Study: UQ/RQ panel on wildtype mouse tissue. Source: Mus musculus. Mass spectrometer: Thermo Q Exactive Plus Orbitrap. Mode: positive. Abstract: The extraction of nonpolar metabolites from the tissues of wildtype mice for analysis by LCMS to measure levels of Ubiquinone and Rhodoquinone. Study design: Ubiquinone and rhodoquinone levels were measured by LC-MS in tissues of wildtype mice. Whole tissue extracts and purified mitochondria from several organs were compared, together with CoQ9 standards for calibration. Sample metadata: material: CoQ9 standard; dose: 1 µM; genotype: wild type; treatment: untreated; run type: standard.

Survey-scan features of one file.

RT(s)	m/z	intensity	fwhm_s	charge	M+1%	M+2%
587	816.694	1.7e4	1	-	-	-
587	836.541	3.5e4	8	1	53	-
587	812.530	3.1e4	10	-	-	-
588	813.534	1.8e4	4	-	-	-
588	685.402	1.5e4	2	-	-	-
588	816.707	1.6e4	13	-	-	-
589	904.595	1.7e4	4	-	-	-
589	888.569	2.1e4	15	1	64	-
590	941.485	2.6e4	11	-	-	-
592	942.489	1.6e4	9	-	-	-
601	624.856	1.9e4	1	-	-	-
602	931.528	1.6e4	3	1	55	-
602	911.557	1.6e4	5	-	-	-
608	816.709	1.5e4	6	-	-	-
622	702.413	1.6e4	3	-	-	-
622	787.594	1.6e4	33	-	-	-
624	701.410	3.1e4	3	-	-	-
628	816.708	1.8e4	64	-	-	-
630	601.524	2.3e4	13	1	49	-
631	814.648	1.9e4	47	-	-	-
637	752.405	2.6e4	1	-	-	-
637	641.367	3.5e4	4	1	41	-
637	685.391	2.9e4	4	-	-	-
637	702.413	2.2e4	5	-	-	-
637	625.395	1.9e4	4	-	-	-
639	729.420	2.3e4	4	-	-	-
639	669.420	1.7e4	4	-	-	-
640	789.625	1.8e4	52	-	-	-
641	787.592	1.5e4	5	-	-	-
643	709.511	1.5e4	6	-	-	-
643	680.482	2.9e4	7	1	49	13
643	665.463	3.1e4	7	-	-	-
646	601.525	2.1e4	7	1	51	-
649	685.391	1.9e4	5	-	-	-
649	812.525	1.6e4	9	-	-	-
656	601.525	2.2e4	15	1	43	-
657	814.638	1.6e4	1	-	-	-
665	750.407	2.7e4	1	-	-	-
665	607.393	1.6e4	1	-	-	-
665	812.526	1.7e4	11	-	-	-
665	814.647	1.6e4	7	-	-	-
666	685.391	2.9e4	4	-	-	-
666	641.367	3.1e4	4	1	41	18
666	729.419	2.0e4	4	-	-	-
666	625.394	1.9e4	4	-	-	-
666	669.420	1.6e4	4	1	42	-
667	787.593	1.5e4	5	-	-	-
672	680.482	2.8e4	7	1	52	-
672	709.512	1.5e4	5	-	-	-
675	601.525	2.0e4	6	-	-	-
677	685.392	2.3e4	4	-	-	-
677	702.414	2.2e4	5	-	-	-
678	729.420	1.8e4	5	1	34	-
678	641.367	2.7e4	5	-	-	-
679	685.402	1.7e4	2	-	-	-
682	680.483	3.4e4	7	1	37	-
684	601.525	1.7e4	7	-	-	-
687	685.401	1.9e4	1	-	-	-
